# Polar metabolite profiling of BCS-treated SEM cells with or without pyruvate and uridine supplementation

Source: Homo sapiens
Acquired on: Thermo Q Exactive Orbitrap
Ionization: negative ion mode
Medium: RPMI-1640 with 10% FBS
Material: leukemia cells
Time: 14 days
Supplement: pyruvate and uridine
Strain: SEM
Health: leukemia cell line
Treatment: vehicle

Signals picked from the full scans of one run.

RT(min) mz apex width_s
8.23 366.987 1.0e5 4
8.23 594.926 9.5e4 7
8.23 418.995 8.7e4 9
8.23 319.048 8.6e4 15
8.23 296.983 8.4e4 6
8.23 284.041 6.8e4 4
8.23 320.063 6.8e4 15
8.26 117.019 1.3e6 38
8.26 112.988 1.0e6 7
8.26 88.004 6.4e5 41
8.26 213.981 6.3e5 62
8.26 177.040 6.3e5 12
8.26 124.988 3.5e5 15
8.26 201.052 2.4e5 16
8.26 100.012 1.9e5 25
8.26 161.026 1.9e5 6
8.26 567.049 1.6e5 7
8.26 145.051 1.1e5 16
8.26 243.009 9.8e4 9
8.26 399.042 8.2e4 4
8.28 352.057 4.3e5 9
8.28 342.980 1.2e5 13
8.28 325.095 9.1e4 7
8.28 643.005 9.0e4 7
8.28 345.067 6.6e4 3
8.28 281.051 8.4e5 6
8.28 352.070 4.2e5 7
8.28 334.058 4.2e5 9
8.28 154.014 3.4e5 56
8.28 350.054 3.1e5 8
8.28 246.020 2.4e5 13
8.28 246.057 2.4e5 13
8.28 185.969 2.3e5 10
8.28 239.004 2.3e5 4
8.28 351.073 1.7e5 7
8.28 230.067 1.4e5 15
8.28 318.064 1.4e5 6
8.28 403.556 1.3e5 11
8.28 319.995 1.1e5 9
8.28 291.008 1.0e5 7
8.28 142.014 1.0e5 10
8.28 664.985 9.4e4 9
8.28 130.998 9.0e4 6
8.28 318.047 8.5e4 9
8.28 356.998 7.9e4 7
8.28 534.022 7.7e4 7
8.28 509.017 7.3e4 6
8.28 638.997 7.0e4 6
8.28 563.042 6.8e4 7
8.31 309.046 1.1e6 9
8.31 380.064 1.0e6 3
8.31 88.040 8.3e5 18
8.31 244.023 8.3e5 13
8.31 364.991 7.4e5 3
8.31 289.037 5.3e5 6
8.31 380.051 5.1e5 4
8.31 257.981 4.0e5 3
8.31 379.068 3.4e5 4
8.31 323.043 2.6e5 7
8.31 351.038 2.2e5 18
8.31 94.925 2.2e5 9
8.31 586.992 2.2e5 4
8.31 160.842 1.8e5 6
8.31 259.984 1.8e5 4
8.31 333.062 1.7e5 7
8.31 260.992 1.7e5 4
8.31 322.046 1.6e5 4
8.31 288.041 1.5e5 6
8.31 311.062 1.1e5 4
8.31 361.057 1.1e5 12
8.31 302.052 1.1e5 4
8.31 315.057 1.1e5 7
8.31 274.056 9.7e4 4
8.31 343.052 9.5e4 10
8.31 247.004 8.3e4 9
8.31 291.083 8.2e4 3
8.31 316.036 7.4e4 9
8.31 273.073 7.4e4 4
8.31 293.052 6.8e4 4
8.31 323.079 6.5e4 4
8.33 144.006 1.2e6 13
8.33 183.007 2.4e5 16
8.33 72.993 2.2e5 33
8.33 310.998 2.1e5 8
8.33 275.041 1.6e5 6
8.33 227.015 1.5e5 24
8.33 513.024 1.3e5 12
8.33 305.032 1.3e5 4
8.33 290.069 1.0e5 6
8.33 466.011 7.1e4 6
8.36 182.988 1.4e6 7
8.36 105.019 1.1e6 51
8.36 249.025 1.0e6 18
8.36 112.988 8.6e5 9
8.36 196.986 5.5e5 7
8.36 319.031 3.7e5 9
8.36 158.993 3.6e5 10
8.36 371.047 3.3e5 9
8.36 344.030 2.9e5 6
8.36 118.051 2.9e5 18
8.36 92.928 2.8e5 13
8.36 198.983 2.5e5 7
8.36 808.121 2.1e5 9
8.36 222.992 2.0e5 6
8.36 152.996 1.9e5 19
8.36 86.001 1.4e5 9
8.36 229.958 1.4e5 13
8.36 131.024 1.3e5 27
8.36 214.012 1.2e5 7
8.36 223.997 1.2e5 9
8.36 244.985 1.1e5 3
8.36 321.018 1.0e5 10
8.36 192.040 1.0e5 11
8.36 403.061 1.0e5 17
8.36 148.994 9.2e4 36
8.36 305.051 8.9e4 7
8.36 267.008 8.3e4 7
8.36 242.007 8.3e4 7
8.36 367.032 6.7e4 3
8.36 242.176 6.6e4 4
8.36 623.055 6.5e4 9
8.38 299.022 7.9e4 6
8.38 390.048 7.2e5 12
8.38 160.025 5.6e5 15
8.38 408.046 4.2e5 21
8.38 179.056 2.9e5 10
8.38 336.057 1.9e5 7
8.38 305.015 1.8e5 9
8.38 398.058 1.2e5 33
8.38 344.043 1.2e5 6
8.38 394.043 7.4e4 11
8.38 238.977 6.8e4 4
8.40 389.052 2.0e5 11
8.40 374.054 1.8e5 9
8.41 379.033 9.4e5 7
8.41 345.027 9.1e5 6
8.41 406.044 3.0e5 19
8.41 361.022 2.1e5 6
8.41 397.043 2.0e5 12
8.41 288.970 1.4e5 14
8.41 365.009 1.3e5 7
8.41 247.994 1.3e5 7
8.41 360.025 1.1e5 4
8.41 405.047 1.0e5 12
8.41 423.004 1.0e5 9
8.41 558.029 1.0e5 9
8.41 375.998 9.2e4 14
8.41 505.063 8.7e4 5
8.41 293.051 7.2e4 8
8.41 350.041 6.8e4 5
8.41 358.039 6.6e4 8
8.43 378.036 1.8e5 8
8.43 407.028 9.6e4 23
8.43 425.003 6.7e4 11
8.43 88.004 1.1e6 17
8.43 114.020 1.5e5 42
8.43 100.040 1.4e5 18
8.43 404.044 1.1e5 11
8.43 142.014 1.0e5 30
8.46 191.039 5.1e5 17
8.46 422.004 1.5e5 34
8.46 348.057 1.3e5 17
8.46 605.041 1.1e5 9
8.46 135.945 7.9e4 15
8.48 380.065 9.0e5 2
8.48 259.984 6.8e5 5
8.48 334.046 6.4e5 3
8.48 397.963 6.1e5 6
8.48 138.986 5.1e5 6
8.48 155.000 4.5e5 33
8.48 426.070 4.2e5 15
8.48 586.992 3.4e5 6
8.48 362.054 3.3e5 3
8.48 275.013 3.1e5 5
8.48 362.993 2.7e5 5
8.48 276.987 2.6e5 6
8.48 379.068 2.6e5 4
8.48 378.049 2.5e5 3
8.48 380.051 2.3e5 5
8.48 426.937 2.1e5 5
8.48 274.000 2.0e5 3
8.48 332.062 1.8e5 2
8.48 122.025 1.7e5 54
8.48 123.015 1.7e5 33
8.48 181.992 1.6e5 5
8.48 178.992 1.5e5 42
8.48 185.155 1.2e5 30
8.48 279.053 1.1e5 3
8.48 352.070 1.0e5 6
8.48 242.176 9.4e4 6
8.48 377.053 8.8e4 5
8.48 361.057 8.2e4 5
8.48 306.051 7.8e4 5
8.48 84.009 7.5e4 29
8.48 294.179 7.3e4 36
8.48 131.071 6.7e4 11
8.51 578.949 4.3e5 12
8.51 349.998 2.1e5 12
8.51 227.202 1.8e5 33
8.51 244.046 1.1e5 14
8.51 416.946 1.0e5 6
8.51 390.982 9.1e4 23
8.51 112.999 8.2e4 18
8.51 419.988 7.2e4 18
8.53 258.985 4.6e5 5
8.53 427.053 4.4e5 18
8.53 308.981 2.9e5 5
8.53 260.992 2.8e5 5
8.53 395.020 2.1e5 6
8.53 664.119 1.6e5 9
8.53 350.976 1.6e5 5
8.53 321.985 1.3e5 5
8.53 424.054 1.2e5 17
8.53 275.980 8.7e4 6
8.53 584.976 7.8e4 6
8.53 303.975 7.7e4 5
8.53 261.981 6.9e4 5
8.53 112.988 8.1e5 8
8.53 304.067 3.3e5 18
8.53 129.056 1.8e5 35
8.53 134.046 1.0e5 15
8.53 372.971 8.5e4 14
8.53 110.991 8.3e4 30
8.53 114.056 7.4e4 14
8.53 297.883 6.6e4 18
8.55 305.051 6.9e4 15
8.56 139.984 1.3e6 12
8.56 562.954 3.6e5 14
8.56 546.957 2.4e5 12
8.56 280.972 1.7e5 12
8.56 116.035 1.2e5 45
8.56 141.980 1.1e5 11
8.56 231.051 1.1e5 6
8.56 158.127 1.1e5 32
8.56 215.032 1.0e5 15
8.56 197.976 9.6e4 9
8.56 197.994 9.5e4 29
8.56 295.885 8.2e4 21
8.56 127.076 7.8e4 27
8.56 191.010 6.6e4 11
8.59 80.965 5.9e5 32
8.59 506.980 1.9e5 11
8.59 200.020 1.7e5 50
8.59 294.994 1.1e5 21
8.59 184.991 1.0e5 8
8.59 425.073 9.0e4 17
8.59 93.019 7.9e4 27
8.59 484.019 7.7e4 14
8.61 323.062 1.4e5 19
8.61 171.066 1.3e5 29
8.61 264.160 1.3e5 34
8.61 187.098 1.2e5 35
8.61 423.059 1.2e5 18
8.61 249.149 1.1e5 33
8.61 166.040 9.8e4 26
8.61 177.040 7.0e4 21
8.61 199.134 6.5e4 12
8.64 343.029 1.1e5 18
8.64 399.042 9.4e4 27
8.64 144.111 8.4e4 29
8.64 172.958 8.2e4 14
8.64 361.039 8.1e4 16
8.64 541.040 8.0e4 20
8.64 281.028 7.7e4 20
8.64 141.092 6.8e4 27
8.66 423.039 1.3e5 29
8.66 169.015 5.6e5 20
8.66 151.004 3.2e5 14
8.66 308.099 1.8e5 14
8.66 125.024 1.3e5 23
8.66 197.977 1.3e5 12
8.66 123.009 1.1e5 38
8.66 201.052 1.1e5 14
8.66 233.067 1.0e5 14
8.66 152.981 8.8e4 24
8.66 133.014 8.8e4 30
8.66 74.025 7.4e4 26
8.68 306.985 1.5e6 3
8.68 257.981 1.0e6 3
8.68 364.991 6.1e5 3
8.68 281.470 1.9e5 15
8.68 260.992 1.4e5 3
8.69 563.949 1.6e6 16
8.69 96.970 1.1e6 18
8.69 115.076 6.5e5 36
8.69 115.040 2.4e5 33
8.69 199.991 1.6e5 30
8.69 143.071 1.5e5 32
8.69 185.082 1.3e5 32
8.69 215.056 1.2e5 15
8.69 166.999 9.8e4 17
8.69 198.986 9.6e4 29
8.69 380.047 9.6e4 23
8.69 561.970 7.5e4 12
8.69 211.001 7.4e4 11
8.71 397.080 8.0e4 15
8.71 118.051 9.8e5 11
8.71 369.085 6.0e5 8
8.71 123.061 4.3e5 9
8.71 337.058 3.6e5 12
8.71 101.061 2.5e5 30
8.71 309.063 1.9e5 10
8.71 413.075 1.7e5 9
8.71 368.088 1.7e5 8
8.71 95.980 1.6e5 32
8.71 143.035 1.3e5 27
8.71 197.996 1.2e5 27
8.71 405.028 1.1e5 23
8.71 317.049 9.8e4 8
8.71 151.994 8.9e4 29
8.71 155.035 8.8e4 9
8.71 298.047 8.3e4 36
8.71 241.217 7.9e4 29
8.71 346.992 7.1e4 6
8.71 100.987 6.7e4 13
8.74 171.139 3.8e5 32
8.74 320.965 2.9e5 14
8.74 166.054 2.7e5 30
8.74 110.025 2.5e5 32
8.74 74.991 1.8e5 30
8.74 441.049 1.0e5 18
8.74 274.971 9.9e4 11
8.74 387.078 8.5e4 7
8.74 254.015 8.3e4 23
8.74 135.971 8.1e4 32
8.74 395.046 7.1e4 10
8.74 399.023 7.0e4 9
8.76 357.068 4.4e5 11
8.76 148.033 4.6e5 56
8.76 76.970 3.3e5 36
8.76 419.068 3.2e5 27
8.76 364.069 2.3e5 13
8.76 349.014 1.8e5 24
8.76 269.014 1.3e5 9
8.76 173.082 1.2e5 32
8.76 311.062 1.2e5 10
8.76 371.020 1.0e5 15
8.76 144.030 1.0e5 30
8.76 199.098 8.9e4 27
8.76 394.067 8.3e4 12
8.76 363.073 8.2e4 10
8.76 370.088 6.7e4 7
8.76 486.975 6.6e4 7
8.76 397.060 6.5e4 7
8.78 338.078 1.3e6 9
8.78 364.056 7.9e5 12
8.78 382.080 5.7e5 12
8.78 382.067 5.1e5 12
8.78 380.065 2.9e5 13
8.78 381.084 2.0e5 10
8.78 402.014 1.3e5 9
8.78 422.039 7.4e4 6
8.79 255.992 1.6e6 8
8.79 163.073 1.0e6 12
8.79 212.002 7.8e5 13
8.79 154.062 5.8e5 10
8.79 448.019 5.5e5 8
8.79 138.015 4.9e5 10
8.79 170.008 3.4e5 12
8.79 430.009 3.4e5 10
8.79 203.020 2.3e5 12
8.79 137.007 1.9e5 10
8.79 121.012 1.5e5 9
8.79 512.991 1.5e5 7
8.79 135.032 1.5e5 7
8.79 96.977 1.3e5 32
8.79 277.974 8.0e4 10
8.79 118.041 7.8e4 23
8.79 213.186 7.2e4 27
8.81 366.057 4.1e5 15
8.81 165.019 3.3e5 35
8.81 409.062 3.1e5 38
8.81 137.036 1.2e5 30
8.81 197.977 1.1e5 7
8.81 185.112 1.0e5 30
8.81 150.002 8.9e4 29
8.81 335.079 8.3e4 16
8.81 313.004 6.6e4 26
8.83 321.046 2.0e5 24
8.83 435.078 1.7e5 12
8.84 157.123 1.1e6 40
8.84 401.057 9.8e5 38
8.84 143.108 8.6e5 35
8.84 121.029 7.8e5 36
8.84 256.236 3.2e5 35
8.84 129.092 3.2e5 32
8.84 220.179 3.1e5 32
8.84 87.045 3.0e5 35
8.84 239.060 2.2e5 31
8.84 93.034 2.1e5 32
8.84 265.056 1.8e5 13
8.84 371.066 1.4e5 31
8.84 159.066 1.3e5 30
8.84 92.022 1.0e5 30
8.84 108.004 1.0e5 29
8.84 205.160 1.0e5 32
8.84 193.008 9.4e4 32
8.84 187.061 8.9e4 29
8.84 425.073 6.8e4 6
8.84 183.103 6.5e4 24
